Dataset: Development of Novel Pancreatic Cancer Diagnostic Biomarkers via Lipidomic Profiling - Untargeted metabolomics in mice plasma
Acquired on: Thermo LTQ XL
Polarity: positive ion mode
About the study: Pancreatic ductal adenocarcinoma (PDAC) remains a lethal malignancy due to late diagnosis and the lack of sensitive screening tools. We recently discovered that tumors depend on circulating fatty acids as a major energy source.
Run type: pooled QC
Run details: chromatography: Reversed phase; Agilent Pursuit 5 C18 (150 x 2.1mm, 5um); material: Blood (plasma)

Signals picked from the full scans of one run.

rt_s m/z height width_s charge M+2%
259 379.280 1.5e7 6 - -
259 339.288 8.7e6 6 - -
259 353.265 4.1e6 8 - -
263 283.273 7.1e7 6 1 -
266 524.368 2.2e7 10 1 -
273 228.195 8.7e6 8 - -
273 242.247 5.5e6 8 - -
277 297.288 7.0e6 6 - -
279 413.264 1.7e7 11 1 -
279 284.293 1.6e7 8 - -
279 149.023 5.0e6 17 - -
281 391.282 2.6e7 14 1 -
281 279.158 3.6e6 23 - -
283 310.309 1.1e7 6 - -
283 371.314 1.1e7 10 - -
283 393.296 4.9e6 13 - -
285 312.324 5.3e6 5 - -
287 256.262 6.2e7 11 1 -
290 311.304 6.9e7 9 1 -
290 365.312 1.1e7 6 - -
299 326.340 8.3e6 8 - -
299 282.278 1.1e6 11 - -
301 270.278 6.4e6 15 1 -
303 298.309 1.6e7 8 - -
305 301.139 1.4e6 20 - -
311 338.340 6.9e7 8 1 -
311 435.358 4.7e7 8 1 -
311 360.322 1.9e7 8 - -
311 407.384 1.0e7 13 1 -
311 457.339 7.6e6 8 - -
311 179.063 2.0e6 30 - -
318 284.293 6.1e7 15 1 -
318 391.282 1.8e6 11 - -
320 259.189 1.6e6 58 - -
331 400.340 9.8e5 13 - -
333 425.360 4.7e7 18 1 4
333 447.342 1.7e7 22 1 -
333 463.316 3.8e6 16 - -
335 313.236 1.7e6 14 - -
337 242.283 5.4e6 22 - -
337 281.210 3.9e6 18 - -
339 155.069 1.4e6 12 - -
351 442.351 6.4e6 8 - -
353 301.139 2.4e6 35 - -
353 312.324 1.4e6 8 - -
353 149.022 1.1e6 35 - -
353 391.282 7.5e5 30 - -
355 258.278 4.2e7 37 1 -
355 426.355 7.4e5 12 - -
361 281.171 1.2e6 30 - -
363 79.075 5.4e5 36 - -
363 195.035 5.2e5 19 - -
370 756.549 9.7e5 9 - -
370 368.350 7.3e5 13 - -
378 663.450 6.1e6 10 1 -
378 782.566 2.1e6 8 - -
380 703.571 4.8e6 6 1 -
380 115.235 5.3e5 9 - -
384 806.565 1.9e6 8 - -
386 379.352 8.2e6 11 1 -
387 195.035 2.6e5 9 - -
392 782.566 1.8e6 9 1 -
398 760.571 3.0e5 9 - -
410 185.092 2.7e5 12 - -
415 452.479 8.9e5 15 - -
417 782.565 5.7e5 11 - -
418 369.349 1.0e7 11 1 -
418 758.565 3.5e6 13 1 -
418 784.581 1.5e6 13 1 -
418 115.250 7.4e5 13 - -
418 104.106 3.9e5 39 - -
419 259.189 5.0e5 33 - -
421 301.139 9.2e5 18 - -
421 279.157 4.7e5 20 - -
421 149.022 4.6e5 11 - -
421 281.170 4.4e5 20 - -
432 760.580 2.2e6 9 1 -
438 810.596 1.4e6 8 1 -
440 122.125 2.0e5 14 - -
441 185.092 3.2e5 23 - -
441 143.045 2.6e5 12 - -
445 786.595 2.0e6 23 1 12
450 808.579 2.8e5 17 - -
456 421.398 4.5e5 9 - -
464 480.511 4.0e6 16 1 -
470 272.293 8.9e5 45 - -
474 135.101 4.3e5 39 - -
477 259.189 1.1e6 23 - -
477 259.262 5.4e5 13 - -
477 195.035 4.1e5 43 - -
479 104.106 4.5e5 30 - -
481 494.527 9.4e5 22 - -
488 788.612 8.3e5 15 - -
495 270.314 6.1e6 22 1 -
521 286.309 3.6e7 55 1 -
521 647.456 1.7e6 10 1 -
521 259.201 1.4e6 91 - -
526 508.542 6.8e6 11 1 -
538 259.281 8.5e5 91 - -
538 309.202 5.8e5 11 - -
539 104.106 6.5e5 9 - -
545 463.445 1.6e7 12 1 -
550 813.680 8.3e5 8 - -
552 522.557 6.6e5 7 - -
568 259.189 1.3e6 16 - -
571 171.098 4.4e5 8 - -
577 104.106 7.4e5 15 - -
583 272.293 5.2e5 38 - -
589 259.281 9.1e5 69 - -
589 171.098 5.0e5 15 - -
595 258.278 5.3e6 158 - -
605 536.573 3.4e6 19 1 -
607 601.545 6.9e5 7 - -
612 391.282 8.9e5 488 - -
624 259.202 1.2e6 71 - -
636 149.022 1.4e6 544 - -
663 383.814 8.7e5 18 - -
677 461.353 6.1e5 63 - -
677 115.014 5.3e5 34 - -
696 482.951 8.0e5 134 - -
706 719.570 7.5e5 28 - -
709 369.349 9.9e5 39 - -
710 629.577 7.9e5 13 - -
725 522.558 6.8e5 8 - -
743 226.950 6.3e5 27 - -
758 393.295 7.6e5 195 - -
758 282.174 5.4e5 42 - -
774 879.737 6.5e5 24 - -
792 157.082 1.7e6 509 - -
792 279.158 1.5e6 548 - -
802 115.014 6.2e5 111 - -
804 209.051 1.2e6 546 - -
805 259.189 1.3e6 391 - -
805 171.098 6.9e5 433 - -
813 533.523 7.7e6 18 1 -
813 226.950 7.4e5 10 - -
815 369.349 4.4e6 37 1 -
817 695.569 3.2e6 36 1 -
842 393.295 7.8e5 117 - -
851 282.174 5.6e5 83 - -
877 413.264 2.0e6 478 - -
888 301.139 7.8e6 483 - -
888 414.267 5.1e5 37 - -
889 83.046 5.3e5 14 - -
902 365.301 1.0e6 472 - -
902 143.045 1.3e6 412 - -
934 370.353 1.6e6 40 - -
940 369.349 4.9e6 46 - -
948 671.570 5.6e6 38 1 -
959 185.092 1.5e6 432 - -
972 561.555 1.2e6 24 - -
972 309.202 9.6e5 488 - -
984 281.171 3.8e6 487 - -
1000 302.143 1.3e6 475 - -
1000 393.295 7.0e5 100 - -
1009 414.267 5.3e5 37 - -
1029 115.014 7.4e5 225 - -
1039 195.035 6.6e5 22 - -
1052 90.976 8.7e5 16 - -
1052 83.046 7.0e5 31 - -
1052 294.937 6.3e5 13 - -
1054 226.950 3.3e6 14 - -
1054 158.963 2.1e6 16 - -
1054 362.925 5.4e5 12 - -
1054 134.117 4.6e5 11 - -
1054 118.122 3.8e5 13 - -
1060 152.946 5.7e5 22 - -
1060 220.933 5.7e5 8 - -
1065 145.016 7.7e6 11 - -
1065 161.065 1.0e6 7 - -
1065 129.039 1.0e6 7 - -
1065 177.042 9.1e5 11 - -
1065 274.974 6.2e5 5 - -
1065 163.027 5.2e5 9 - -
1066 205.074 6.3e6 11 1 -
1066 189.096 4.0e6 8 1 -
1070 185.092 3.5e5 21 - -
1073 369.350 2.9e5 30 - -
1081 149.022 4.1e5 15 - -
1107 145.852 2.8e5 10 - -
1108 149.116 2.8e5 9 - -
1116 121.121 1.5e7 115 - -
1116 115.252 3.1e5 5 - -
1116 195.035 3.0e5 119 - -
1126 149.116 3.0e5 22 - -
1158 149.034 5.4e5 21 - -
1176 149.116 3.1e5 15 - -
